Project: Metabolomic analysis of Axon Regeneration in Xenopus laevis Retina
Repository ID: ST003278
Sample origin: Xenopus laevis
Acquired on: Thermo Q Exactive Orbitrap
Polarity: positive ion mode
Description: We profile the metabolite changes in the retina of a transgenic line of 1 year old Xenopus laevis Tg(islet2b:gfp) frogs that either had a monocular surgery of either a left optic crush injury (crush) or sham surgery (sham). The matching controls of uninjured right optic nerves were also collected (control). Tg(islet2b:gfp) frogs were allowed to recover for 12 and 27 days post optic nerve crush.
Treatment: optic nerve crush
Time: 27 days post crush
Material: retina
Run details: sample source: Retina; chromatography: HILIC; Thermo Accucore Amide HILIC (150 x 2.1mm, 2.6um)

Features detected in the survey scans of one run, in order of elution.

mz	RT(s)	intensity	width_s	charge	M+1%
87.092	158	3.5e5	4	-	-
359.221	158	3.1e5	4	-	-
106.046	158	2.8e5	3	-	-
597.338	158	2.6e5	4	1	36
69.045	158	2.5e5	4	-	-
132.003	158	2.4e5	3	-	-
81.045	158	2.4e5	4	-	-
587.272	158	2.4e5	4	-	-
631.299	158	2.2e5	4	-	-
553.312	158	2.1e5	4	-	-
81.045	164	2.1e6	4	-	-
332.317	164	2.4e5	4	-	-
106.046	166	2.0e6	7	-	-
284.337	166	1.9e6	9	-	-
119.118	166	1.8e6	7	-	-
121.016	166	1.6e6	7	-	-
354.408	166	1.6e6	7	-	-
81.988	166	1.1e6	5	-	-
328.320	166	1.0e6	7	-	-
421.316	166	9.5e5	7	-	-
87.704	166	7.8e5	4	-	-
214.216	166	7.7e5	9	-	-
635.364	166	6.7e5	5	-	-
87.699	166	4.0e5	5	-	-
87.703	166	3.3e5	4	-	-
106.086	166	3.2e5	7	-	-
102.128	167	1.9e6	6	-	-
87.701	167	6.3e5	6	-	-
87.702	167	3.6e5	7	-	-
87.705	167	2.0e5	5	-	-
310.221	168	2.2e6	5	-	-
138.043	168	2.2e6	5	-	-
196.205	168	2.2e6	4	-	-
111.055	168	2.2e6	5	-	-
405.052	168	2.2e6	5	-	-
495.089	168	2.2e6	5	1	41
160.133	168	2.1e6	6	-	-
158.154	168	2.1e6	5	-	-
228.231	168	2.0e6	5	-	-
481.260	168	2.0e6	5	-	-
478.292	168	2.0e6	5	-	-
685.391	168	2.0e6	5	-	-
460.268	168	2.0e6	6	-	-
608.383	168	1.9e6	5	1	38
200.237	168	1.9e6	4	-	-
479.094	168	1.9e6	5	-	-
368.351	168	1.8e6	5	-	-
393.285	168	1.8e6	5	-	-
571.299	168	1.8e6	5	-	-
218.190	168	1.8e6	8	-	-
155.117	168	1.7e6	5	-	-
240.180	168	1.7e6	5	-	-
193.133	168	1.7e6	5	-	-
220.205	168	1.6e6	5	-	-
115.123	168	1.6e6	5	-	-
239.148	168	1.6e6	5	-	-
114.128	168	1.6e6	5	-	-
344.211	168	1.6e6	5	-	-
438.378	168	1.5e6	5	-	-
362.304	168	1.5e6	8	-	-
273.084	168	1.5e6	5	-	-
340.320	168	1.5e6	5	-	-
362.247	168	1.5e6	4	-	-
452.320	168	1.5e6	6	-	-
675.325	168	1.5e6	7	-	-
173.078	168	1.4e6	8	-	-
742.448	168	1.4e6	5	-	-
696.435	168	1.4e6	6	-	-
525.287	168	1.4e6	8	-	-
276.268	168	1.3e6	5	-	-
652.410	168	1.3e6	5	-	-
97.076	168	1.3e6	5	-	-
581.364	168	1.3e6	6	-	-
232.205	168	1.3e6	5	-	-
334.286	168	1.3e6	5	-	-
129.138	168	1.3e6	6	-	-
340.356	168	1.2e6	6	-	-
786.474	168	1.2e6	5	-	-
391.192	168	1.2e6	5	-	-
340.257	168	1.2e6	5	-	-
389.249	168	1.1e6	8	-	-
441.175	168	1.1e6	4	-	-
286.310	168	1.1e6	7	-	-
468.388	168	1.1e6	5	-	-
429.216	168	1.1e6	4	-	-
796.539	168	1.0e6	5	-	-
524.314	168	1.0e6	5	-	-
570.455	168	1.0e6	5	-	-
428.257	168	9.9e5	9	-	-
429.317	168	9.6e5	6	-	-
250.201	168	9.6e5	6	-	-
342.263	168	9.3e5	8	-	-
270.242	168	8.5e5	6	-	-
209.201	168	7.6e5	10	-	-
212.200	168	7.5e5	5	-	-
380.336	168	7.4e5	9	-	-
378.241	168	7.3e5	7	-	-
556.440	168	7.2e5	5	-	-
424.362	168	7.1e5	8	-	-
394.352	168	7.0e5	8	-	-
